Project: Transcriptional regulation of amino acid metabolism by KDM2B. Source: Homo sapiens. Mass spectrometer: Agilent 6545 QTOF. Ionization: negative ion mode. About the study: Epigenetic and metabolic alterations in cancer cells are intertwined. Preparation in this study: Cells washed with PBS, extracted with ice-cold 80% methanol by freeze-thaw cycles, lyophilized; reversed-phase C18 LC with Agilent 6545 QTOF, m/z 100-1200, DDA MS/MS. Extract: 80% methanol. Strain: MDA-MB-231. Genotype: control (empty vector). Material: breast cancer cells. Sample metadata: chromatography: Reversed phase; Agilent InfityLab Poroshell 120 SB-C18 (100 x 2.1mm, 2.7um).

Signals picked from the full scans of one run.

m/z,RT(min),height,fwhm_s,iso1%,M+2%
236.0410,14.00,1.0e5,136,-,-
313.1482,14.01,3.3e5,5,18,-
521.0056,14.01,1.2e5,113,18,-
257.1757,14.01,1.0e5,5,-,-
295.1550,14.01,5.1e4,4,-,-
452.9977,14.02,1.5e5,71,-,-
397.0104,14.02,9.8e4,11,-,-
374.9891,14.02,9.5e4,10,-,-
314.9879,14.02,6.2e4,36,-,-
327.1636,14.03,2.3e5,10,18,-
565.0490,14.03,1.3e5,6,-,-
299.1866,14.03,9.1e4,8,-,-
269.1757,14.05,8.6e4,4,-,-
251.9378,14.05,7.0e4,19,-,-
286.9956,14.07,4.7e4,4,-,-
265.0329,14.08,1.4e5,61,-,-
361.0095,14.08,7.8e4,25,-,-
236.0926,14.09,1.8e5,3,-,-
380.9976,14.09,9.1e4,12,-,-
337.0297,14.09,7.9e4,7,-,-
349.0115,14.09,6.0e4,2,-,-
677.0230,14.09,5.2e4,58,-,-
350.0524,14.10,6.6e4,35,-,-
251.9690,14.11,6.4e4,15,-,-
416.9977,14.13,1.1e5,32,-,-
259.0490,14.13,9.5e4,44,-,-
356.9795,14.13,8.5e4,4,-,-
613.0106,14.13,5.5e4,4,-,-
499.0209,14.14,1.7e5,109,-,-
493.0117,14.14,1.4e5,105,-,-
451.0392,14.14,1.2e5,7,-,-
383.0142,14.14,1.0e5,41,-,-
348.9911,14.14,8.7e4,5,-,-
579.0270,14.15,1.6e5,115,-,-
511.0198,14.15,1.2e5,23,-,-
353.0045,14.15,7.5e4,52,-,-
623.0363,14.15,5.3e4,8,-,-
346.1776,14.16,1.9e5,4,21,-
545.0433,14.16,1.0e5,4,-,-
396.9914,14.16,7.9e4,7,-,-
485.0041,14.17,1.6e5,72,-,-
561.0378,14.17,1.5e5,95,-,-
525.0174,14.17,1.1e5,103,-,-
463.0026,14.17,1.0e5,10,-,-
607.0610,14.17,5.8e4,5,-,-
424.1199,14.18,2.3e5,4,32,-
470.1246,14.18,5.7e4,4,-,-
565.0114,14.20,1.5e5,4,-,-
263.1654,14.20,9.3e4,4,-,-
349.0115,14.20,6.5e4,14,-,-
449.0049,14.21,1.3e5,3,-,-
535.0212,14.21,1.2e5,77,-,-
509.0236,14.21,1.1e5,103,-,-
593.0443,14.21,1.0e5,83,-,-
432.9926,14.21,9.7e4,4,-,-
589.0306,14.21,8.9e4,89,-,-
285.2071,14.21,7.5e4,8,-,-
631.0222,14.21,5.8e4,12,-,-
329.1970,14.21,5.5e4,9,-,-
381.0165,14.24,7.2e4,6,-,-
459.2036,14.25,1.7e5,4,34,-
517.0104,14.25,1.7e5,100,-,-
625.0521,14.25,8.0e4,65,-,-
356.9984,14.25,7.9e4,39,-,-
607.0217,14.25,7.7e4,74,-,-
376.9857,14.25,6.8e4,4,-,-
301.1658,14.25,4.9e4,4,-,-
563.0333,14.26,1.2e5,82,-,-
541.0314,14.26,1.0e5,54,-,-
287.2229,14.26,9.0e4,6,-,-
645.0409,14.26,5.8e4,6,-,-
279.0535,14.26,5.8e4,7,-,-
611.0359,14.28,1.2e5,95,-,-
513.0170,14.28,1.1e5,9,-,-
463.0215,14.28,9.3e4,6,-,-
333.0184,14.28,5.3e4,17,-,-
202.0184,14.29,6.8e4,239,-,-
543.0272,14.30,1.2e5,8,17,-
427.0009,14.30,8.9e4,36,-,-
599.0342,14.30,8.5e4,20,21,-
453.2857,14.31,1.9e5,6,30,-
601.0319,14.31,1.9e5,90,-,-
653.0453,14.31,5.8e4,37,-,-
631.0418,14.31,5.5e4,5,-,-
587.0151,14.32,1.9e5,93,-,-
553.0112,14.32,1.0e5,112,-,-
585.0179,14.32,9.1e4,91,-,-
331.0008,14.32,5.9e4,6,-,-
201.1490,14.33,2.2e5,5,12,-
583.0395,14.33,1.9e5,97,-,-
565.0487,14.33,1.6e5,36,-,-
549.0176,14.33,1.5e5,90,19,-
511.0194,14.33,1.2e5,44,-,-
439.0199,14.33,1.2e5,5,-,-
545.0433,14.33,1.1e5,12,-,-
595.0199,14.33,8.6e4,9,-,-
647.0154,14.33,8.0e4,27,-,-
281.1426,14.33,7.9e4,4,-,-
384.9914,14.33,7.2e4,17,-,-
227.1645,14.34,6.0e4,6,-,-
332.9979,14.34,5.9e4,5,-,-
623.0369,14.34,5.2e4,13,-,-
555.0084,14.35,1.8e5,87,19,-
567.0284,14.35,9.4e4,3,-,-
289.0730,14.35,5.1e4,6,-,-
286.9963,14.35,4.9e4,22,-,-
297.1163,14.36,2.8e5,6,17,-
597.0195,14.36,1.5e5,67,24,65
451.0014,14.36,1.3e5,44,-,-
541.0309,14.36,1.1e5,4,-,-
443.0141,14.36,1.0e5,50,-,-
557.0250,14.36,9.9e4,138,-,-
463.0019,14.36,9.3e4,28,-,-
251.9379,14.36,7.3e4,17,-,-
523.0022,14.37,1.9e5,103,-,-
405.0170,14.37,1.5e5,39,-,-
396.9915,14.37,7.2e4,33,-,-
395.2436,14.37,6.1e4,3,-,-
206.9399,14.37,5.8e4,32,-,-
372.9912,14.38,1.6e5,6,-,-
609.0365,14.38,6.9e4,13,-,-
540.9930,14.39,9.5e4,6,-,-
173.1172,14.40,1.7e5,4,-,-
339.1640,14.40,1.7e5,11,22,-
357.2288,14.40,1.0e5,8,-,-
388.9862,14.42,9.0e4,5,-,-
643.0435,14.42,9.0e4,80,-,-
283.1912,14.42,7.7e4,7,-,-
453.2857,14.44,3.2e5,5,27,-
390.2406,14.44,1.6e5,4,24,-
535.0006,14.44,1.1e5,6,-,-
471.0071,14.44,1.0e5,33,-,-
661.0326,14.44,8.9e4,76,-,-
407.0128,14.44,5.8e4,4,-,-
291.1606,14.45,1.5e5,4,32,-
513.0360,14.45,1.3e5,4,-,-
348.9910,14.45,9.9e4,5,-,-
395.0124,14.45,8.8e4,13,-,-
333.0184,14.45,5.6e4,21,-,-
331.2491,14.45,4.9e4,4,-,-
229.1808,14.46,1.2e5,4,-,-
241.1443,14.46,6.6e4,7,-,-
331.0459,14.47,7.7e4,118,-,-
639.0276,14.47,6.3e4,10,-,-
657.0582,14.47,6.3e4,67,-,-
376.9861,14.47,6.1e4,16,-,-
543.0273,14.48,1.1e5,51,-,-
394.2970,14.48,9.8e4,4,-,-
539.0139,14.48,8.9e4,55,-,-
213.1492,14.48,8.9e4,4,-,-
595.0201,14.48,8.5e4,13,-,-
249.1496,14.48,8.4e4,3,-,-
437.0035,14.50,1.1e5,5,-,-
572.9988,14.50,1.1e5,89,-,-
617.0243,14.50,7.9e4,98,-,-
449.0049,14.51,1.0e5,52,-,-
609.0182,14.51,7.0e4,20,-,-
615.0465,14.52,1.3e5,69,-,-
567.0079,14.52,1.1e5,57,-,-
545.0433,14.52,1.0e5,4,-,-
329.1968,14.52,1.0e5,6,-,-
351.1811,14.52,9.2e4,4,-,-
543.0458,14.52,8.8e4,6,-,-
432.9927,14.52,8.1e4,9,-,-
418.9952,14.52,8.0e4,3,-,-
301.1214,14.52,6.5e4,4,-,-
377.0043,14.52,5.6e4,12,-,-
116.0339,14.52,4.8e4,6,-,-
238.0715,14.52,4.8e4,6,-,-
289.0868,14.53,2.7e5,5,-,-
465.0168,14.53,1.1e5,3,-,-
541.0317,14.53,9.1e4,7,-,-
307.1953,14.53,8.9e4,26,-,-
507.0272,14.53,8.3e4,7,-,-
301.0119,14.53,5.0e4,22,-,-
407.0778,14.54,1.8e5,5,23,-
173.0447,14.55,8.5e4,15,-,-
293.1394,14.55,6.1e4,7,-,-
229.1440,14.55,4.8e4,5,-,-
529.0102,14.56,1.2e5,42,-,-
303.0562,14.56,6.8e4,145,-,-
267.0101,14.56,5.3e4,40,-,-
673.0299,14.56,4.9e4,8,-,-
417.0598,14.57,3.4e5,4,21,-
411.0896,14.57,3.2e5,4,27,-
455.0961,14.57,2.9e5,3,23,-
454.0999,14.57,1.7e5,4,-,-
102.9553,14.57,1.7e5,7,-,-
447.1343,14.57,1.6e5,5,25,-
581.0244,14.57,1.3e5,92,30,-
301.2019,14.57,1.3e5,4,-,-
647.0154,14.57,1.0e5,29,-,-
419.0131,14.57,1.0e5,14,-,-
311.1686,14.57,9.8e4,44,-,-
481.0118,14.57,9.1e4,51,-,-
475.0003,14.57,9.0e4,47,-,-
599.0138,14.57,8.5e4,10,-,-
371.0537,14.57,8.5e4,3,24,-
431.0143,14.57,8.3e4,12,-,-
410.0934,14.57,8.1e4,4,-,-
